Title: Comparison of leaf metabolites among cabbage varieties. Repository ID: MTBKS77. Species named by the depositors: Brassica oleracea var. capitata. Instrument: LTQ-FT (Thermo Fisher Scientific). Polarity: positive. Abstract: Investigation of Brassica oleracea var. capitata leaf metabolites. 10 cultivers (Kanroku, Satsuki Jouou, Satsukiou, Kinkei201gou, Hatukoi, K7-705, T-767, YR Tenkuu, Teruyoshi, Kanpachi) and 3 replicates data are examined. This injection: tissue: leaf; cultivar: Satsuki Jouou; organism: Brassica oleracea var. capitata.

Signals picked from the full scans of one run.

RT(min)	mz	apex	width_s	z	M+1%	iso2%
55.09	625.291	7.8e3	25	-	-	-
55.11	311.001	5.1e4	10	-	-	-
55.11	1362.269	4.8e4	15	1	34	-
55.11	540.605	3.9e4	8	-	-	-
55.11	540.927	3.4e4	11	-	-	-
55.11	1080.222	2.4e4	16	3	175	-
55.11	235.185	2.1e4	11	-	-	-
55.11	642.275	1.9e4	10	-	-	-
55.11	359.746	1.9e4	24	-	-	-
55.11	539.619	1.8e4	29	-	-	-
55.11	843.457	1.7e4	16	-	-	-
55.11	608.267	1.2e4	15	-	-	-
55.11	541.260	7.3e3	10	-	-	-
55.14	1114.556	4.8e4	28	1	99	-
55.14	1362.773	2.3e4	29	-	-	-
55.14	379.046	1.7e4	18	-	-	-
55.14	1369.262	1.2e4	15	-	-	-
55.16	307.989	1.5e4	11	-	-	-
55.16	309.985	1.2e4	8	-	-	-
55.16	1122.555	1.1e4	7	2	93	-
55.19	609.230	3.0e4	26	-	-	-
55.19	313.992	2.4e4	10	-	-	-
55.19	1081.558	1.8e4	13	-	-	-
55.19	609.220	1.6e4	15	-	-	-
55.19	1115.024	1.4e4	16	2	77	-
55.19	812.921	1.2e4	21	-	-	-
55.19	1114.485	7.2e3	15	2	123	-
55.22	810.455	4.1e4	33	2	90	-
55.22	834.410	2.9e4	44	2	93	-
55.22	811.341	2.2e4	23	-	-	-
55.22	1120.732	2.0e4	16	-	-	-
55.22	1361.215	1.6e4	31	1	54	-
55.22	1101.556	1.4e4	44	-	-	-
55.22	810.494	7.9e3	15	-	-	-
55.28	308.978	1.0e4	26	-	-	-
55.30	311.005	9.2e3	12	-	-	-
55.33	267.952	4.0e4	11	-	-	-
55.33	310.994	1.1e4	34	-	-	-
55.36	265.953	5.5e4	16	-	-	-
55.36	534.937	2.4e4	38	-	-	-
55.36	236.179	7.3e3	23	-	-	-
55.38	311.991	3.8e4	14	-	-	-
55.38	811.901	3.4e4	10	-	-	-
55.38	818.398	2.3e4	34	-	-	-
55.38	269.811	1.2e4	11	-	-	-
55.38	808.409	9.0e3	16	-	-	-
55.38	311.983	7.0e3	20	-	-	-
55.38	1217.470	6.8e3	15	-	-	-
55.44	626.346	1.4e4	29	-	-	-
55.44	223.576	6.6e3	13	-	-	-
55.46	265.955	6.0e4	10	-	-	-
55.46	378.031	2.2e4	8	-	-	-
55.46	313.992	1.8e4	28	-	-	-
55.52	818.368	8.7e3	21	-	-	-
55.60	269.948	1.8e4	25	-	-	-
55.60	309.986	1.8e4	15	-	-	-
55.60	625.268	9.4e3	13	-	-	-
55.60	611.301	9.3e3	15	-	-	-
55.60	1114.521	7.4e3	18	-	-	-
55.63	551.855	2.7e4	15	-	-	-
55.63	307.989	2.4e4	21	-	-	-
55.63	535.273	1.4e4	21	-	-	-
55.68	539.633	1.0e4	18	-	-	-
55.68	819.399	7.1e3	23	-	-	-
55.71	818.375	1.4e4	11	-	-	-
55.71	812.923	1.0e4	30	-	-	-
55.71	1125.610	7.2e3	35	-	-	-
55.71	1103.783	7.0e3	13	-	-	-
55.74	377.042	1.7e4	13	-	-	-
55.74	309.986	1.5e4	13	-	-	-
55.79	236.184	3.8e4	8	-	-	-
55.82	359.745	9.2e3	18	-	-	-
56.02	818.397	1.6e4	31	-	-	-
56.02	1279.557	1.0e4	23	-	-	-
56.02	404.707	8.4e3	8	-	-	-
56.04	236.182	9.9e3	22	-	-	-
56.13	312.998	3.9e4	15	-	-	-
56.13	1102.615	1.4e4	31	-	-	-
56.13	359.754	1.0e4	16	-	-	-
56.13	1123.052	9.6e3	23	-	-	-
56.13	545.944	8.7e3	11	-	-	-
56.15	1360.764	4.9e4	31	-	-	-
56.15	380.032	3.6e4	15	-	-	-
56.15	834.911	3.0e4	25	-	-	-
56.15	307.989	2.6e4	13	-	-	-
56.15	313.992	2.3e4	23	-	-	-
56.15	570.326	2.1e4	8	-	-	-
56.15	1116.059	1.6e4	43	-	-	-
56.15	640.287	1.5e4	30	-	-	-
56.15	535.271	1.4e4	6	-	-	-
56.15	378.040	1.3e4	13	-	-	-
56.15	810.826	1.2e4	10	-	-	-
56.15	623.260	9.5e3	18	-	-	-
56.15	611.301	8.9e3	35	-	-	-
56.15	280.006	8.5e3	6	-	-	-
56.15	818.878	7.8e3	13	-	-	-
56.15	376.047	7.0e3	43	-	-	-
56.18	811.440	3.3e4	38	-	-	-
56.18	1124.541	7.3e3	11	-	-	-
56.18	1361.715	6.7e3	11	-	-	-
